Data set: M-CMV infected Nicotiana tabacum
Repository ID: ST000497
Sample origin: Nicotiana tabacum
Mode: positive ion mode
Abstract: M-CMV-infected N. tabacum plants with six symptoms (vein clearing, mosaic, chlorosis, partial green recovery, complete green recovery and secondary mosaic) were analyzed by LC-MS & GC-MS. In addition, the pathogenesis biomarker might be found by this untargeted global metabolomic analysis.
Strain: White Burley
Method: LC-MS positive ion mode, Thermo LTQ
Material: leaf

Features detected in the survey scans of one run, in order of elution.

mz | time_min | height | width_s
296.2 | 3.25 | 2.8e4 | 2
297.2 | 3.25 | 1.2e4 | 3
295.3 | 3.26 | 2.6e4 | 3
385.4 | 3.26 | 1.0e4 | 2
685.3 | 3.26 | 7.8e3 | 3
271.2 | 3.26 | 4.4e4 | 2
231.1 | 3.26 | 1.5e4 | 3
492.1 | 3.26 | 1.5e4 | 2
386.1 | 3.26 | 1.5e4 | 2
324.2 | 3.26 | 1.3e4 | 3
293.2 | 3.26 | 1.1e4 | 2
497.4 | 3.26 | 8.0e3 | 2
372.2 | 3.26 | 7.9e3 | 2
323.2 | 3.26 | 7.6e3 | 2
405.2 | 3.26 | 7.5e3 | 3
252.2 | 3.27 | 2.1e4 | 3
226.2 | 3.27 | 1.8e4 | 5
269.0 | 3.27 | 1.7e4 | 3
586.4 | 3.27 | 1.1e4 | 2
274.2 | 3.27 | 8.5e3 | 4
520.3 | 3.28 | 3.2e4 | 2
241.1 | 3.29 | 3.5e4 | 2
462.4 | 3.29 | 3.1e4 | 2
268.1 | 3.29 | 2.3e4 | 3
463.5 | 3.29 | 2.1e4 | 2
273.2 | 3.29 | 1.4e4 | 4
222.2 | 3.29 | 1.1e4 | 20
403.9 | 3.29 | 1.1e4 | 1
257.2 | 3.29 | 1.0e4 | 14
389.4 | 3.29 | 7.7e3 | 3
644.2 | 3.30 | 9.8e3 | 2
225.2 | 3.31 | 2.0e4 | 2
224.1 | 3.31 | 1.4e4 | 20
80.2 | 3.31 | 9.8e3 | 8
379.2 | 3.32 | 3.6e4 | 2
312.3 | 3.32 | 2.2e4 | 2
406.1 | 3.32 | 1.3e4 | 3
442.1 | 3.32 | 1.2e4 | 2
313.4 | 3.32 | 1.0e4 | 2
370.3 | 3.32 | 8.1e3 | 4
343.3 | 3.33 | 2.6e4 | 2
518.2 | 3.33 | 1.9e4 | 3
294.3 | 3.33 | 1.2e4 | 3
338.0 | 3.33 | 1.2e4 | 2
302.2 | 3.34 | 2.9e4 | 3
307.3 | 3.34 | 1.9e4 | 3
688.3 | 3.35 | 4.2e4 | 3
459.5 | 3.35 | 1.9e4 | 2
726.5 | 3.35 | 1.9e4 | 2
256.2 | 3.35 | 1.5e4 | 8
460.6 | 3.35 | 1.1e4 | 3
710.5 | 3.35 | 8.6e3 | 3
124.0 | 3.36 | 4.1e4 | 22
303.5 | 3.36 | 3.1e4 | 5
233.4 | 3.36 | 2.2e4 | 9
223.1 | 3.36 | 1.7e4 | 8
315.3 | 3.36 | 1.3e4 | 2
119.0 | 3.36 | 1.3e4 | 22
316.3 | 3.36 | 1.2e4 | 3
282.1 | 3.36 | 1.1e4 | 2
506.4 | 3.36 | 9.7e3 | 2
586.6 | 3.36 | 9.1e3 | 2
108.0 | 3.36 | 8.8e3 | 22
297.5 | 3.36 | 7.5e3 | 7
86.3 | 3.37 | 1.7e4 | 15
125.0 | 3.37 | 1.2e4 | 55
144.1 | 3.37 | 1.2e4 | 23
647.5 | 3.37 | 8.9e3 | 2
121.1 | 3.37 | 8.0e3 | 22
284.2 | 3.37 | 8.0e3 | 3
254.2 | 3.37 | 7.7e3 | 15
129.1 | 3.37 | 2.2e4 | 21
260.2 | 3.37 | 1.1e4 | 2
238.2 | 3.37 | 1.1e4 | 12
308.5 | 3.37 | 8.3e3 | 4
564.5 | 3.38 | 2.8e4 | 3
262.2 | 3.38 | 1.2e4 | 3
263.3 | 3.38 | 9.8e3 | 2
471.5 | 3.39 | 2.2e4 | 3
343.3 | 3.39 | 1.9e4 | 2
229.2 | 3.39 | 1.4e4 | 4
430.3 | 3.39 | 9.2e3 | 3
458.3 | 3.39 | 7.7e3 | 4
462.9 | 3.39 | 7.5e3 | 12
272.2 | 3.40 | 3.3e4 | 4
251.3 | 3.40 | 1.3e4 | 3
344.3 | 3.40 | 9.5e3 | 3
435.4 | 3.40 | 8.2e3 | 5
410.4 | 3.40 | 7.5e3 | 20
538.1 | 3.41 | 1.8e4 | 2
543.4 | 3.41 | 1.0e4 | 2
123.0 | 3.42 | 1.2e4 | 36
718.2 | 3.43 | 2.1e4 | 3
573.5 | 3.43 | 7.9e3 | 3
298.0 | 3.43 | 3.0e4 | 2
686.3 | 3.43 | 9.6e3 | 2
283.3 | 3.43 | 8.6e3 | 7
303.4 | 3.44 | 2.8e4 | 2
518.2 | 3.44 | 2.2e4 | 2
174.1 | 3.44 | 1.5e4 | 11
94.1 | 3.45 | 1.7e4 | 37
325.3 | 3.45 | 1.1e4 | 2
379.3 | 3.45 | 1.5e4 | 4
286.3 | 3.45 | 1.4e4 | 5
158.2 | 3.45 | 1.3e4 | 21
192.1 | 3.46 | 3.1e4 | 3
214.1 | 3.46 | 1.8e4 | 3
288.1 | 3.46 | 1.5e4 | 21
313.4 | 3.47 | 1.9e4 | 3
608.6 | 3.47 | 1.6e4 | 1
378.2 | 3.49 | 1.2e4 | 3
412.3 | 3.49 | 8.9e3 | 2
383.3 | 3.49 | 8.5e3 | 3
361.4 | 3.49 | 2.3e4 | 2
482.1 | 3.49 | 1.4e4 | 3
362.4 | 3.49 | 1.2e4 | 2
487.5 | 3.49 | 7.6e3 | 2
347.3 | 3.50 | 1.2e4 | 3
538.3 | 3.50 | 1.0e4 | 3
667.9 | 3.51 | 2.2e4 | 2
665.9 | 3.51 | 1.7e4 | 2
303.5 | 3.51 | 1.4e4 | 5
394.5 | 3.51 | 1.2e4 | 4
326.2 | 3.52 | 2.9e4 | 2
569.6 | 3.52 | 2.8e4 | 2
777.1 | 3.52 | 1.7e4 | 1
778.1 | 3.52 | 1.6e4 | 2
331.3 | 3.52 | 1.1e4 | 4
305.2 | 3.53 | 2.5e4 | 20
292.3 | 3.53 | 2.2e4 | 3
510.5 | 3.54 | 1.0e4 | 2
461.9 | 3.54 | 7.9e3 | 9
345.4 | 3.54 | 1.4e4 | 2
344.3 | 3.55 | 3.3e4 | 2
335.3 | 3.55 | 2.5e4 | 2
306.2 | 3.55 | 1.6e4 | 4
485.4 | 3.55 | 1.3e4 | 3
426.4 | 3.55 | 9.6e3 | 5
480.2 | 3.56 | 1.4e4 | 2
468.0 | 3.56 | 1.4e4 | 2
291.2 | 3.56 | 8.1e3 | 7
355.3 | 3.57 | 8.4e3 | 5
839.3 | 3.57 | 1.3e4 | 2
334.4 | 3.57 | 8.1e3 | 3
523.4 | 3.57 | 7.7e3 | 2
299.1 | 3.58 | 2.2e4 | 2
614.2 | 3.58 | 1.6e4 | 2
294.2 | 3.58 | 1.1e4 | 2
412.7 | 3.59 | 2.7e4 | 3
228.0 | 3.59 | 2.6e4 | 3
227.1 | 3.59 | 2.2e4 | 4
380.3 | 3.59 | 1.8e4 | 4
416.2 | 3.59 | 1.6e4 | 4
387.1 | 3.59 | 1.3e4 | 2
599.1 | 3.59 | 1.3e4 | 2
405.8 | 3.59 | 1.2e4 | 2
432.5 | 3.59 | 1.2e4 | 3
431.3 | 3.59 | 1.1e4 | 2
452.5 | 3.59 | 1.1e4 | 2
419.4 | 3.59 | 1.0e4 | 4
420.3 | 3.59 | 1.0e4 | 3
293.3 | 3.59 | 9.3e3 | 2
393.5 | 3.59 | 9.3e3 | 2
458.2 | 3.59 | 8.6e3 | 2
427.5 | 3.59 | 8.6e3 | 2
564.4 | 3.59 | 8.5e3 | 3
450.1 | 3.59 | 2.9e4 | 3
449.0 | 3.59 | 2.7e4 | 3
358.4 | 3.59 | 2.1e4 | 2
391.3 | 3.59 | 2.1e4 | 2
473.5 | 3.59 | 1.7e4 | 4
221.1 | 3.59 | 1.6e4 | 3
339.3 | 3.59 | 1.5e4 | 3
613.5 | 3.59 | 1.4e4 | 4
581.2 | 3.59 | 1.3e4 | 2
612.6 | 3.59 | 1.3e4 | 2
461.3 | 3.59 | 1.2e4 | 4
371.3 | 3.59 | 1.2e4 | 4
423.5 | 3.59 | 9.4e3 | 4
682.3 | 3.59 | 9.3e3 | 2
353.5 | 3.59 | 8.5e3 | 2
706.9 | 3.59 | 8.3e3 | 2
457.3 | 3.59 | 7.8e3 | 4
413.5 | 3.60 | 4.1e4 | 2
518.1 | 3.60 | 3.8e4 | 2
449.4 | 3.60 | 3.7e4 | 3
220.1 | 3.60 | 3.2e4 | 3
254.2 | 3.60 | 2.8e4 | 2
255.2 | 3.60 | 2.6e4 | 2
360.3 | 3.60 | 2.6e4 | 3
316.3 | 3.60 | 2.6e4 | 2
359.3 | 3.60 | 2.5e4 | 2
579.2 | 3.60 | 2.4e4 | 3
580.4 | 3.60 | 2.1e4 | 2
578.6 | 3.60 | 2.0e4 | 4
418.3 | 3.60 | 2.0e4 | 3
338.2 | 3.60 | 1.9e4 | 2
315.2 | 3.60 | 1.9e4 | 4
351.3 | 3.60 | 1.9e4 | 2
414.3 | 3.60 | 1.9e4 | 3
